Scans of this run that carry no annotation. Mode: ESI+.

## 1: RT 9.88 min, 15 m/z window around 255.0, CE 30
m/z 51.941 rel 37
m/z 57.071 rel 48
m/z 69.071 rel 26
m/z 71.086 rel 27
m/z 80.948 rel 25
m/z 81.071 rel 31
m/z 83.086 rel 22
m/z 90.977 rel 36
m/z 95.086 rel 35
m/z 98.984 rel 23
m/z 109.102 rel 28
m/z 185.029 rel 21
m/z 209.117 rel 24
m/z 215.040 rel 35
m/z 218.868 rel 50
m/z 220.884 rel 18
m/z 236.879 rel 20
m/z 245.050 rel 41
m/z 249.184 rel 100
m/z 250.188 rel 21
m/z 251.126 rel 25
m/z 253.141 rel 19

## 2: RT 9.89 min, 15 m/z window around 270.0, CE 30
m/z 51.941 rel 51
m/z 55.055 rel 20
m/z 57.071 rel 58
m/z 67.055 rel 19
m/z 67.935 rel 26
m/z 69.071 rel 24
m/z 70.066 rel 25
m/z 71.086 rel 35
m/z 72.938 rel 18
m/z 81.070 rel 34
m/z 83.086 rel 20
m/z 85.102 rel 16
m/z 88.076 rel 36
m/z 95.086 rel 39
m/z 97.102 rel 20
m/z 106.086 rel 23
m/z 109.101 rel 26
m/z 208.884 rel 17
m/z 218.868 rel 100
m/z 219.873 rel 35
m/z 220.884 rel 69
m/z 236.879 rel 30

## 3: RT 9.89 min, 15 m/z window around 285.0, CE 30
m/z 51.941 rel 38
m/z 57.071 rel 31
m/z 67.935 rel 20
m/z 69.071 rel 26
m/z 72.938 rel 24
m/z 81.070 rel 26
m/z 83.086 rel 19
m/z 84.938 rel 21
m/z 88.076 rel 18
m/z 95.086 rel 29
m/z 102.948 rel 49
m/z 149.023 rel 20
m/z 208.883 rel 38
m/z 218.868 rel 74
m/z 219.872 rel 24
m/z 220.884 rel 100
m/z 221.884 rel 20
m/z 226.894 rel 22
m/z 236.878 rel 32
m/z 282.278 rel 56
m/z 283.259 rel 22
m/z 284.294 rel 38

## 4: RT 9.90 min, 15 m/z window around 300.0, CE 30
m/z 51.941 rel 30
m/z 57.071 rel 31
m/z 69.071 rel 21
m/z 71.086 rel 13
m/z 80.948 rel 24
m/z 81.070 rel 19
m/z 83.086 rel 13
m/z 90.977 rel 41
m/z 93.037 rel 14
m/z 95.086 rel 23
m/z 109.101 rel 22
m/z 123.080 rel 13
m/z 208.884 rel 20
m/z 218.868 rel 100
m/z 219.871 rel 23
m/z 220.884 rel 38
m/z 226.893 rel 31
m/z 236.878 rel 33
m/z 254.888 rel 23
m/z 268.904 rel 25
m/z 295.114 rel 15
m/z 299.060 rel 14

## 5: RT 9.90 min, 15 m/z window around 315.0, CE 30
m/z 57.071 rel 58
m/z 69.070 rel 20
m/z 71.086 rel 32
m/z 77.042 rel 15
m/z 81.070 rel 25
m/z 83.086 rel 18
m/z 85.102 rel 14
m/z 91.058 rel 29
m/z 93.037 rel 30
m/z 95.086 rel 29
m/z 109.101 rel 17
m/z 209.117 rel 36
m/z 218.868 rel 28
m/z 220.884 rel 20
m/z 225.043 rel 14
m/z 237.112 rel 34
m/z 255.121 rel 14
m/z 309.203 rel 46
m/z 310.308 rel 23
m/z 311.098 rel 21
m/z 313.273 rel 100
m/z 314.276 rel 21

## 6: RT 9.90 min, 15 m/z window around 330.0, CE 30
m/z 57.071 rel 8
m/z 75.027 rel 29
m/z 80.948 rel 4
m/z 81.070 rel 5
m/z 93.037 rel 100
m/z 94.036 rel 5
m/z 95.086 rel 6
m/z 98.984 rel 5
m/z 109.101 rel 4
m/z 218.868 rel 7
m/z 325.292 rel 38
m/z 326.295 rel 12
m/z 327.077 rel 7
m/z 330.336 rel 5

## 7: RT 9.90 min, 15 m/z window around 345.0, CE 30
m/z 57.071 rel 29
m/z 59.032 rel 13
m/z 61.011 rel 18
m/z 69.070 rel 13
m/z 71.086 rel 24
m/z 73.047 rel 11
m/z 75.027 rel 24
m/z 77.042 rel 63
m/z 79.021 rel 22
m/z 81.070 rel 12
m/z 83.086 rel 16
m/z 85.102 rel 12
m/z 91.058 rel 67
m/z 93.037 rel 100
m/z 95.086 rel 17
m/z 97.102 rel 14
m/z 105.073 rel 22
m/z 329.323 rel 97
m/z 330.326 rel 28
m/z 341.305 rel 46
m/z 342.264 rel 10
m/z 343.338 rel 10

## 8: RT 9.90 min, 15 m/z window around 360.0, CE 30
m/z 55.055 rel 8
m/z 57.071 rel 24
m/z 69.071 rel 11
m/z 71.086 rel 17
m/z 75.027 rel 9
m/z 80.948 rel 10
m/z 81.070 rel 11
m/z 83.086 rel 9
m/z 85.102 rel 10
m/z 90.977 rel 12
m/z 93.037 rel 44
m/z 95.086 rel 21
m/z 97.101 rel 8
m/z 107.052 rel 16
m/z 109.101 rel 13
m/z 267.268 rel 8
m/z 323.276 rel 13
m/z 341.305 rel 18
m/z 353.265 rel 100
m/z 354.269 rel 28
m/z 355.274 rel 8
m/z 358.366 rel 8

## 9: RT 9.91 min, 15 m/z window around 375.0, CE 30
m/z 55.055 rel 21
m/z 57.070 rel 33
m/z 64.978 rel 40
m/z 67.055 rel 21
m/z 69.070 rel 28
m/z 71.086 rel 30
m/z 77.042 rel 24
m/z 80.948 rel 75
m/z 81.070 rel 47
m/z 82.945 rel 27
m/z 83.086 rel 28
m/z 89.060 rel 32
m/z 90.977 rel 55
m/z 91.058 rel 47
m/z 93.037 rel 100
m/z 95.086 rel 39
m/z 97.101 rel 21
m/z 109.101 rel 34
m/z 123.117 rel 22
m/z 133.086 rel 22
m/z 195.123 rel 28
m/z 368.333 rel 36

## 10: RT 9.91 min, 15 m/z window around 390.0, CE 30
m/z 57.071 rel 27
m/z 64.978 rel 16
m/z 67.055 rel 12
m/z 69.071 rel 22
m/z 71.086 rel 26
m/z 80.948 rel 31
m/z 81.070 rel 15
m/z 82.945 rel 9
m/z 89.060 rel 19
m/z 90.977 rel 23
m/z 95.086 rel 19
m/z 109.101 rel 11
m/z 123.042 rel 10
m/z 133.086 rel 9
m/z 149.023 rel 100
m/z 150.027 rel 10
m/z 167.034 rel 13
m/z 195.122 rel 23
m/z 197.201 rel 32
m/z 198.185 rel 9
m/z 377.351 rel 13
m/z 385.292 rel 13

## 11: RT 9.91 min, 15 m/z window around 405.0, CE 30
m/z 51.941 rel 17
m/z 57.071 rel 29
m/z 64.978 rel 41
m/z 69.070 rel 39
m/z 71.086 rel 21
m/z 80.948 rel 100
m/z 81.070 rel 22
m/z 82.945 rel 17
m/z 83.086 rel 13
m/z 89.060 rel 27
m/z 90.977 rel 26
m/z 93.037 rel 24
m/z 95.086 rel 33
m/z 107.053 rel 44
m/z 109.101 rel 17
m/z 123.041 rel 13
m/z 195.122 rel 14
m/z 399.306 rel 34
m/z 399.353 rel 41
m/z 400.309 rel 14
m/z 400.355 rel 12
m/z 401.223 rel 13

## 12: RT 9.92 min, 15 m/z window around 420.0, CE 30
m/z 57.071 rel 41
m/z 64.978 rel 18
m/z 67.055 rel 9
m/z 69.070 rel 11
m/z 71.086 rel 63
m/z 80.948 rel 31
m/z 82.945 rel 13
m/z 85.102 rel 40
m/z 89.060 rel 22
m/z 90.977 rel 18
m/z 93.037 rel 12
m/z 95.086 rel 12
m/z 107.053 rel 11
m/z 109.101 rel 10
m/z 119.086 rel 100
m/z 127.148 rel 10
m/z 133.086 rel 9
m/z 149.023 rel 60
m/z 237.079 rel 37
m/z 239.149 rel 16
m/z 413.266 rel 24
m/z 417.347 rel 16

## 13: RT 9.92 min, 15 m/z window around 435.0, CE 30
m/z 51.941 rel 14
m/z 57.071 rel 22
m/z 59.061 rel 15
m/z 64.978 rel 30
m/z 69.070 rel 20
m/z 71.086 rel 15
m/z 80.948 rel 75
m/z 82.945 rel 23
m/z 83.086 rel 19
m/z 89.060 rel 64
m/z 90.977 rel 100
m/z 95.086 rel 25
m/z 109.102 rel 18
m/z 123.042 rel 16
m/z 133.086 rel 24
m/z 158.964 rel 17
m/z 185.029 rel 15
m/z 226.951 rel 41
m/z 237.078 rel 34
m/z 239.149 rel 63
m/z 421.351 rel 15
m/z 429.322 rel 38

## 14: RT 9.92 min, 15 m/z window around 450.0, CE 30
m/z 51.941 rel 23
m/z 57.071 rel 36
m/z 59.061 rel 45
m/z 64.978 rel 44
m/z 69.071 rel 28
m/z 71.086 rel 33
m/z 74.097 rel 22
m/z 80.948 rel 100
m/z 81.070 rel 26
m/z 82.945 rel 21
m/z 83.086 rel 24
m/z 85.102 rel 28
m/z 89.060 rel 87
m/z 90.977 rel 52
m/z 93.037 rel 22
m/z 109.101 rel 29
m/z 149.024 rel 53
m/z 239.149 rel 58
m/z 428.132 rel 73
m/z 435.363 rel 22
m/z 443.335 rel 73
m/z 445.160 rel 43

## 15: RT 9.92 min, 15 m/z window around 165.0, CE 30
m/z 51.940 rel 20
m/z 67.935 rel 16
m/z 72.938 rel 17
m/z 81.070 rel 17
m/z 89.071 rel 19
m/z 90.948 rel 23
m/z 104.963 rel 27
m/z 107.086 rel 15
m/z 109.065 rel 24
m/z 116.966 rel 15
m/z 119.951 rel 21
m/z 122.974 rel 25
m/z 123.080 rel 19
m/z 132.958 rel 54
m/z 134.072 rel 20
m/z 137.059 rel 15
m/z 157.018 rel 27
m/z 158.017 rel 23
m/z 158.154 rel 16
m/z 163.039 rel 21
m/z 163.111 rel 100
m/z 163.977 rel 15

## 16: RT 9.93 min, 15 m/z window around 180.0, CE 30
m/z 51.941 rel 29
m/z 67.936 rel 17
m/z 73.029 rel 13
m/z 83.930 rel 12
m/z 95.086 rel 13
m/z 102.948 rel 23
m/z 116.966 rel 39
m/z 119.951 rel 26
m/z 123.080 rel 17
m/z 130.982 rel 30
m/z 132.102 rel 15
m/z 132.959 rel 41
m/z 144.997 rel 16
m/z 149.023 rel 14
m/z 156.998 rel 13
m/z 159.013 rel 100
m/z 160.013 rel 13
m/z 163.977 rel 30
m/z 172.993 rel 15
m/z 173.078 rel 12
m/z 177.956 rel 24
m/z 178.108 rel 14

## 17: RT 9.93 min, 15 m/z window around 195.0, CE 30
m/z 55.055 rel 13
m/z 57.071 rel 18
m/z 69.070 rel 24
m/z 74.097 rel 31
m/z 81.070 rel 15
m/z 89.060 rel 13
m/z 95.086 rel 17
m/z 100.076 rel 11
m/z 107.086 rel 11
m/z 109.101 rel 14
m/z 111.117 rel 12
m/z 121.101 rel 12
m/z 132.102 rel 16
m/z 137.096 rel 10
m/z 139.111 rel 17
m/z 156.998 rel 44
m/z 172.993 rel 24
m/z 187.008 rel 100
m/z 188.009 rel 11
m/z 191.142 rel 12
m/z 193.121 rel 11
m/z 195.174 rel 17

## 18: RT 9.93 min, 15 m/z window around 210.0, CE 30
m/z 57.071 rel 6
m/z 80.948 rel 13
m/z 95.086 rel 7
m/z 141.000 rel 9
m/z 149.023 rel 10
m/z 156.998 rel 8
m/z 158.027 rel 6
m/z 160.917 rel 27
m/z 163.977 rel 6
m/z 171.014 rel 41
m/z 174.932 rel 11
m/z 175.904 rel 10
m/z 177.956 rel 7
m/z 186.969 rel 35
m/z 187.008 rel 19
m/z 188.948 rel 14
m/z 192.961 rel 7
m/z 201.024 rel 61
m/z 202.024 rel 7
m/z 202.963 rel 100
m/z 209.116 rel 7
m/z 209.153 rel 6

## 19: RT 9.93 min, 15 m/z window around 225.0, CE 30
m/z 51.941 rel 12
m/z 57.071 rel 11
m/z 69.070 rel 13
m/z 81.070 rel 16
m/z 90.977 rel 96
m/z 93.070 rel 25
m/z 95.050 rel 18
m/z 95.086 rel 16
m/z 109.101 rel 11
m/z 121.101 rel 11
m/z 141.000 rel 15
m/z 165.054 rel 20
m/z 171.014 rel 28
m/z 185.029 rel 71
m/z 187.008 rel 21
m/z 201.024 rel 38
m/z 215.040 rel 100
m/z 216.040 rel 14
m/z 217.019 rel 13
m/z 219.046 rel 13
m/z 224.128 rel 42
m/z 225.042 rel 11

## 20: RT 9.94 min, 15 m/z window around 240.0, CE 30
m/z 51.941 rel 8
m/z 57.071 rel 23
m/z 58.066 rel 18
m/z 69.070 rel 10
m/z 71.086 rel 8
m/z 81.070 rel 15
m/z 91.058 rel 15
m/z 95.086 rel 15
m/z 109.101 rel 8
m/z 123.117 rel 9
m/z 171.014 rel 10
m/z 201.024 rel 22
m/z 218.868 rel 11
m/z 223.063 rel 24
m/z 226.893 rel 22
m/z 231.035 rel 24
m/z 235.168 rel 10
m/z 236.878 rel 8
m/z 237.079 rel 100
m/z 237.147 rel 13
m/z 238.080 rel 26
m/z 239.073 rel 14

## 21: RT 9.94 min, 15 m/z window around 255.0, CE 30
m/z 51.941 rel 34
m/z 57.071 rel 49
m/z 67.055 rel 23
m/z 69.070 rel 28
m/z 71.086 rel 22
m/z 80.948 rel 23
m/z 81.070 rel 28
m/z 83.086 rel 21
m/z 90.977 rel 43
m/z 95.086 rel 34
m/z 98.984 rel 27
m/z 109.101 rel 28
m/z 185.029 rel 26
m/z 209.117 rel 22
m/z 215.040 rel 44
m/z 218.868 rel 44
m/z 219.875 rel 16
m/z 220.884 rel 17
m/z 245.051 rel 53
m/z 249.184 rel 100
m/z 251.126 rel 23
m/z 253.141 rel 19

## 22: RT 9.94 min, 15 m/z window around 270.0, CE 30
m/z 51.941 rel 57
m/z 57.071 rel 66
m/z 67.055 rel 19
m/z 67.935 rel 27
m/z 69.071 rel 26
m/z 70.066 rel 26
m/z 71.086 rel 34
m/z 72.938 rel 19
m/z 81.070 rel 28
m/z 83.086 rel 30
m/z 85.102 rel 20
m/z 88.076 rel 38
m/z 95.086 rel 38
m/z 102.949 rel 17
m/z 106.086 rel 24
m/z 109.101 rel 23
m/z 123.117 rel 17
m/z 218.868 rel 100
m/z 219.873 rel 35
m/z 220.884 rel 71
m/z 221.884 rel 16
m/z 236.879 rel 29

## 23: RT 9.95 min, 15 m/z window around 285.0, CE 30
m/z 51.941 rel 36
m/z 57.071 rel 34
m/z 67.936 rel 19
m/z 69.070 rel 27
m/z 72.938 rel 20
m/z 81.070 rel 25
m/z 83.086 rel 20
m/z 84.938 rel 19
m/z 95.086 rel 25
m/z 102.948 rel 48
m/z 149.023 rel 21
m/z 208.883 rel 38
m/z 218.868 rel 76
m/z 219.873 rel 21
m/z 220.884 rel 100
m/z 221.884 rel 22
m/z 226.894 rel 23
m/z 236.878 rel 29
m/z 281.295 rel 21
m/z 282.278 rel 53
m/z 283.259 rel 22
m/z 284.295 rel 37

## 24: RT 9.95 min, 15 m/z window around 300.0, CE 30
m/z 51.941 rel 21
m/z 55.055 rel 15
m/z 57.071 rel 40
m/z 69.071 rel 25
m/z 71.086 rel 16
m/z 80.948 rel 23
m/z 81.070 rel 20
m/z 83.086 rel 19
m/z 88.076 rel 15
m/z 90.977 rel 50
m/z 95.086 rel 28
m/z 97.102 rel 14
m/z 109.101 rel 23
m/z 208.883 rel 27
m/z 218.868 rel 100
m/z 219.871 rel 27
m/z 220.885 rel 44
m/z 226.893 rel 34
m/z 236.878 rel 39
m/z 254.888 rel 17
m/z 268.904 rel 25
m/z 293.174 rel 13

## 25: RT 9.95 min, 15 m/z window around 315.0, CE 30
m/z 51.941 rel 16
m/z 57.071 rel 73
m/z 67.055 rel 16
m/z 69.071 rel 23
m/z 71.086 rel 37
m/z 77.042 rel 23
m/z 81.070 rel 25
m/z 83.086 rel 22
m/z 85.102 rel 19
m/z 91.058 rel 39
m/z 93.037 rel 42
m/z 95.086 rel 28
m/z 109.101 rel 22
m/z 209.117 rel 36
m/z 218.868 rel 27
m/z 220.884 rel 19
m/z 237.112 rel 30
m/z 309.203 rel 38
m/z 310.309 rel 30
m/z 311.098 rel 20
m/z 313.273 rel 100
m/z 314.276 rel 16

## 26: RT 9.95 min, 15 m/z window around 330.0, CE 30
m/z 57.071 rel 7
m/z 71.086 rel 5
m/z 75.027 rel 26
m/z 80.948 rel 5
m/z 81.071 rel 6
m/z 83.086 rel 4
m/z 93.037 rel 100
m/z 94.037 rel 4
m/z 95.086 rel 5
m/z 98.984 rel 6
m/z 109.101 rel 5
m/z 218.868 rel 6
m/z 313.274 rel 4
m/z 325.292 rel 42
m/z 326.294 rel 12
m/z 327.078 rel 6
m/z 330.336 rel 5

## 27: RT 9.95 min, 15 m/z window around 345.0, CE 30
m/z 57.071 rel 34
m/z 58.066 rel 12
m/z 59.032 rel 13
m/z 61.011 rel 17
m/z 69.071 rel 19
m/z 71.086 rel 27
m/z 73.047 rel 13
m/z 75.027 rel 33
m/z 77.042 rel 63
m/z 79.021 rel 20
m/z 83.086 rel 16
m/z 85.102 rel 16
m/z 91.058 rel 67
m/z 93.037 rel 100
m/z 95.086 rel 15
m/z 97.101 rel 14
m/z 105.073 rel 23
m/z 329.323 rel 88
m/z 330.325 rel 29
m/z 341.305 rel 54
m/z 342.263 rel 15
m/z 342.308 rel 12

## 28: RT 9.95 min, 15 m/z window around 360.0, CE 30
m/z 57.071 rel 22
m/z 67.055 rel 7
m/z 69.071 rel 11
m/z 71.086 rel 11
m/z 80.948 rel 13
m/z 81.070 rel 16
m/z 83.086 rel 9
m/z 85.102 rel 10
m/z 90.977 rel 14
m/z 93.037 rel 44
m/z 95.086 rel 19
m/z 97.101 rel 7
m/z 107.053 rel 12
m/z 109.101 rel 11
m/z 266.982 rel 7
m/z 267.268 rel 7
m/z 323.276 rel 15
m/z 341.304 rel 17
m/z 353.266 rel 100
m/z 354.269 rel 27
m/z 355.276 rel 7
m/z 358.366 rel 9

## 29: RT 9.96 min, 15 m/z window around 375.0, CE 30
m/z 55.055 rel 42
m/z 57.071 rel 46
m/z 64.978 rel 37
m/z 69.070 rel 54
m/z 71.086 rel 41
m/z 75.027 rel 41
m/z 80.948 rel 100
m/z 81.070 rel 55
m/z 82.945 rel 39
m/z 89.060 rel 55
m/z 90.977 rel 81
m/z 91.058 rel 99
m/z 93.037 rel 97
m/z 95.086 rel 56
m/z 97.101 rel 49
m/z 101.060 rel 34
m/z 109.101 rel 37
m/z 123.117 rel 34
m/z 167.054 rel 34
m/z 195.122 rel 34
m/z 368.333 rel 52
m/z 369.299 rel 35

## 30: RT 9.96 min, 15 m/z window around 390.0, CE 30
m/z 55.055 rel 11
m/z 57.071 rel 19
m/z 64.978 rel 17
m/z 69.071 rel 26
m/z 71.086 rel 21
m/z 80.948 rel 31
m/z 81.070 rel 10
m/z 83.086 rel 10
m/z 89.060 rel 18
m/z 90.977 rel 16
m/z 93.070 rel 10
m/z 95.086 rel 16
m/z 107.053 rel 11
m/z 109.101 rel 10
m/z 133.086 rel 9
m/z 149.023 rel 100
m/z 167.034 rel 16
m/z 195.122 rel 20
m/z 197.201 rel 36
m/z 198.185 rel 13
m/z 377.354 rel 16
m/z 385.293 rel 13

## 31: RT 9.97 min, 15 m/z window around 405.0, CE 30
m/z 57.071 rel 29
m/z 64.978 rel 36
m/z 67.055 rel 23
m/z 69.071 rel 29
m/z 71.086 rel 23
m/z 80.949 rel 100
m/z 81.070 rel 24
m/z 82.945 rel 21
m/z 83.086 rel 28
m/z 89.060 rel 28
m/z 90.977 rel 28
m/z 93.037 rel 26
m/z 95.086 rel 27
m/z 107.052 rel 61
m/z 109.102 rel 26
m/z 123.042 rel 18
m/z 123.117 rel 21
m/z 133.086 rel 18
m/z 195.123 rel 26
m/z 399.304 rel 47
m/z 399.349 rel 36
m/z 400.352 rel 24

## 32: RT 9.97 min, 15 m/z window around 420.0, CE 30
m/z 57.071 rel 50
m/z 64.978 rel 16
m/z 71.086 rel 72
m/z 80.948 rel 28
m/z 81.070 rel 12
m/z 82.945 rel 11
m/z 85.102 rel 47
m/z 89.060 rel 27
m/z 90.977 rel 26
m/z 93.037 rel 12
m/z 95.086 rel 15
m/z 107.053 rel 11
m/z 119.086 rel 100
m/z 120.089 rel 12
m/z 127.148 rel 15
m/z 133.086 rel 13
m/z 149.023 rel 65
m/z 171.014 rel 11
m/z 237.079 rel 39
m/z 239.150 rel 18
m/z 413.265 rel 26
m/z 413.324 rel 11

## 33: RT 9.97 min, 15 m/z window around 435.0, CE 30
m/z 57.071 rel 22
m/z 64.978 rel 26
m/z 69.071 rel 25
m/z 71.086 rel 19
m/z 80.948 rel 67
m/z 81.071 rel 24
m/z 82.946 rel 24
m/z 89.060 rel 73
m/z 90.977 rel 100
m/z 91.755 rel 16
m/z 93.037 rel 15
m/z 95.086 rel 24
m/z 97.102 rel 19
m/z 98.984 rel 17
m/z 109.102 rel 25
m/z 133.086 rel 45
m/z 158.964 rel 33
m/z 185.030 rel 18
m/z 226.952 rel 32
m/z 237.078 rel 52
m/z 239.148 rel 73
m/z 429.320 rel 38

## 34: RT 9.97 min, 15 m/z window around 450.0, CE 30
m/z 51.941 rel 27
m/z 57.071 rel 43
m/z 59.061 rel 61
m/z 64.978 rel 77
m/z 69.070 rel 40
m/z 71.086 rel 28
m/z 80.948 rel 100
m/z 81.070 rel 25
m/z 82.945 rel 25
m/z 89.060 rel 64
m/z 90.977 rel 46
m/z 93.037 rel 29
m/z 95.086 rel 22
m/z 109.101 rel 28
m/z 133.086 rel 30
m/z 149.023 rel 65
m/z 185.029 rel 25
m/z 239.149 rel 45
m/z 428.133 rel 68
m/z 429.136 rel 23
m/z 443.336 rel 63
m/z 445.159 rel 60

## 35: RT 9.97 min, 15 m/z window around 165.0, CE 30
m/z 51.940 rel 16
m/z 72.937 rel 14
m/z 81.069 rel 13
m/z 89.070 rel 17
m/z 90.947 rel 23
m/z 96.938 rel 12
m/z 104.964 rel 25
m/z 107.086 rel 12
m/z 109.065 rel 21
m/z 114.948 rel 13
m/z 119.951 rel 22
m/z 122.974 rel 24
m/z 123.080 rel 16
m/z 132.959 rel 53
m/z 134.072 rel 19
m/z 146.975 rel 12
m/z 150.969 rel 14
m/z 157.018 rel 25
m/z 158.017 rel 22
m/z 158.154 rel 14
m/z 163.039 rel 18
m/z 163.111 rel 100

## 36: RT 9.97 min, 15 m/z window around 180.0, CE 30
m/z 51.941 rel 29
m/z 67.935 rel 19
m/z 73.029 rel 14
m/z 83.930 rel 16
m/z 95.086 rel 15
m/z 102.948 rel 22
m/z 116.966 rel 37
m/z 119.951 rel 29
m/z 123.080 rel 19
m/z 130.982 rel 31
m/z 132.102 rel 16
m/z 132.959 rel 44
m/z 144.997 rel 18
m/z 149.023 rel 13
m/z 159.013 rel 100
m/z 160.014 rel 14
m/z 161.009 rel 12
m/z 163.977 rel 33
m/z 172.993 rel 18
m/z 173.078 rel 13
m/z 177.956 rel 28
m/z 178.107 rel 17

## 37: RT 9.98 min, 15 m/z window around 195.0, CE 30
m/z 55.055 rel 12
m/z 57.071 rel 18
m/z 69.070 rel 25
m/z 74.097 rel 31
m/z 81.070 rel 17
m/z 83.086 rel 13
m/z 89.060 rel 16
m/z 93.070 rel 12
m/z 95.086 rel 22
m/z 107.086 rel 12
m/z 109.101 rel 13
m/z 111.117 rel 12
m/z 121.101 rel 11
m/z 123.080 rel 11
m/z 132.102 rel 15
m/z 139.112 rel 21
m/z 156.998 rel 48
m/z 172.993 rel 24
m/z 187.009 rel 100
m/z 188.009 rel 12
m/z 191.143 rel 13
m/z 195.174 rel 17

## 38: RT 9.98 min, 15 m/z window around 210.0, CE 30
m/z 57.071 rel 7
m/z 80.948 rel 14
m/z 95.086 rel 5
m/z 141.000 rel 8
m/z 149.023 rel 8
m/z 156.998 rel 9
m/z 158.028 rel 6
m/z 160.917 rel 27
m/z 171.014 rel 40
m/z 174.932 rel 10
m/z 175.904 rel 8
m/z 177.956 rel 6
m/z 186.969 rel 33
m/z 187.008 rel 17
m/z 188.948 rel 13
m/z 192.962 rel 8
m/z 201.024 rel 62
m/z 202.025 rel 7
m/z 202.964 rel 100
m/z 203.019 rel 5
m/z 209.116 rel 8
m/z 209.153 rel 6

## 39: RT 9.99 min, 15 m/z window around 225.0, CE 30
m/z 51.941 rel 12
m/z 57.071 rel 17
m/z 69.071 rel 16
m/z 81.070 rel 16
m/z 83.086 rel 12
m/z 90.977 rel 75
m/z 93.070 rel 28
m/z 95.050 rel 22
m/z 95.086 rel 19
m/z 109.101 rel 14
m/z 121.101 rel 13
m/z 141.000 rel 19
m/z 165.055 rel 20
m/z 171.014 rel 27
m/z 185.029 rel 72
m/z 187.009 rel 22
m/z 201.024 rel 37
m/z 215.040 rel 100
m/z 216.040 rel 14
m/z 217.019 rel 19
m/z 219.046 rel 13
m/z 224.128 rel 42

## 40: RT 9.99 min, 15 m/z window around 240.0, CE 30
m/z 51.941 rel 8
m/z 57.071 rel 22
m/z 58.066 rel 18
m/z 69.071 rel 9
m/z 71.086 rel 8
m/z 81.070 rel 14
m/z 91.058 rel 17
m/z 95.086 rel 14
m/z 109.101 rel 8
m/z 171.014 rel 10
m/z 201.024 rel 21
m/z 208.883 rel 8
m/z 218.868 rel 10
m/z 220.884 rel 8
m/z 223.063 rel 25
m/z 226.893 rel 22
m/z 231.035 rel 21
m/z 235.169 rel 10
m/z 237.079 rel 100
m/z 237.146 rel 10
m/z 238.080 rel 19
m/z 239.074 rel 12

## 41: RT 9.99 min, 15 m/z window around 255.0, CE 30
m/z 51.941 rel 46
m/z 57.071 rel 60
m/z 69.071 rel 41
m/z 71.086 rel 22
m/z 80.948 rel 24
m/z 81.070 rel 36
m/z 83.086 rel 19
m/z 90.977 rel 36
m/z 93.037 rel 19
m/z 95.086 rel 37
m/z 98.985 rel 25
m/z 107.086 rel 19
m/z 109.101 rel 21
m/z 185.029 rel 24
m/z 209.117 rel 23
m/z 215.040 rel 51
m/z 218.868 rel 55
m/z 220.885 rel 22
m/z 245.051 rel 51
m/z 249.184 rel 100
m/z 251.125 rel 31
m/z 253.140 rel 23

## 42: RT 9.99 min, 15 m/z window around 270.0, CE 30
m/z 51.941 rel 56
m/z 55.055 rel 20
m/z 57.071 rel 73
m/z 67.935 rel 25
m/z 69.071 rel 31
m/z 70.066 rel 27
m/z 71.086 rel 35
m/z 81.070 rel 34
m/z 83.086 rel 25
m/z 85.102 rel 16
m/z 88.076 rel 42
m/z 90.977 rel 15
m/z 95.086 rel 46
m/z 97.102 rel 19
m/z 106.086 rel 26
m/z 109.101 rel 30
m/z 208.884 rel 18
m/z 218.868 rel 100
m/z 219.873 rel 29
m/z 220.884 rel 70
m/z 236.878 rel 36
m/z 256.263 rel 15

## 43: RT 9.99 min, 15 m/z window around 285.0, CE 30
m/z 51.941 rel 35
m/z 57.071 rel 34
m/z 67.936 rel 17
m/z 69.071 rel 28
m/z 72.938 rel 24
m/z 81.070 rel 26
m/z 84.938 rel 19
m/z 95.086 rel 33
m/z 102.948 rel 48
m/z 149.023 rel 23
m/z 208.883 rel 40
m/z 218.868 rel 82
m/z 219.874 rel 22
m/z 220.884 rel 100
m/z 221.884 rel 22
m/z 226.894 rel 22
m/z 236.878 rel 28
m/z 248.878 rel 18
m/z 281.294 rel 18
m/z 282.278 rel 60
m/z 283.258 rel 21
m/z 284.294 rel 45

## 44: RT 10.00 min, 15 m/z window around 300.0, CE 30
m/z 51.941 rel 28
m/z 55.055 rel 18
m/z 57.071 rel 40
m/z 69.070 rel 24
m/z 71.086 rel 15
m/z 80.050 rel 15
m/z 80.948 rel 16
m/z 81.070 rel 21
m/z 83.086 rel 18
m/z 90.977 rel 45
m/z 95.086 rel 24
m/z 109.101 rel 24
m/z 121.101 rel 16
m/z 208.884 rel 26
m/z 216.873 rel 16
m/z 218.869 rel 100
m/z 219.870 rel 28
m/z 220.885 rel 45
m/z 226.894 rel 41
m/z 236.879 rel 39
m/z 254.887 rel 28
m/z 268.904 rel 24

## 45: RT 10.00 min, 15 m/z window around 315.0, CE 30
m/z 57.034 rel 19
m/z 57.071 rel 71
m/z 69.071 rel 23
m/z 71.086 rel 37
m/z 77.042 rel 20
m/z 81.070 rel 25
m/z 83.086 rel 18
m/z 85.102 rel 20
m/z 91.058 rel 34
m/z 93.037 rel 36
m/z 95.086 rel 29
m/z 109.101 rel 22
m/z 209.117 rel 39
m/z 218.868 rel 33
m/z 220.884 rel 21
m/z 225.043 rel 16
m/z 237.112 rel 34
m/z 309.203 rel 43
m/z 310.308 rel 24
m/z 311.098 rel 24
m/z 313.273 rel 100
m/z 314.277 rel 23

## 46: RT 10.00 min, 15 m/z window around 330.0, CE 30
m/z 57.071 rel 8
m/z 69.071 rel 5
m/z 71.086 rel 4
m/z 75.027 rel 27
m/z 80.948 rel 5
m/z 81.070 rel 4
m/z 93.037 rel 100
m/z 94.036 rel 4
m/z 95.034 rel 4
m/z 95.086 rel 6
m/z 98.985 rel 6
m/z 109.101 rel 5
m/z 218.868 rel 8
m/z 220.884 rel 5
m/z 325.292 rel 39
m/z 326.294 rel 12
m/z 327.077 rel 6
m/z 330.336 rel 6

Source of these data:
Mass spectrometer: Thermo Q Exactive Orbitrap
Study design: Affinity purification of His-tagged E. coli essential enzymes and transcription factors overexpressed in E. coli, followed by LC-MS of co-purified endogenous small molecule ligands. Each bait protein was pulled down from cells grown in terrific broth, with standard mixes run for compound identification.
This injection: run type: standard; material: small molecule standard mixes; method: positive ion mode, C18 reversed phase; pulldowngroup: standards; chromatography: Reversed phase; Thermo Hypersil GOLD aQ C18 (100 x 2.1mm,1.9um)
Data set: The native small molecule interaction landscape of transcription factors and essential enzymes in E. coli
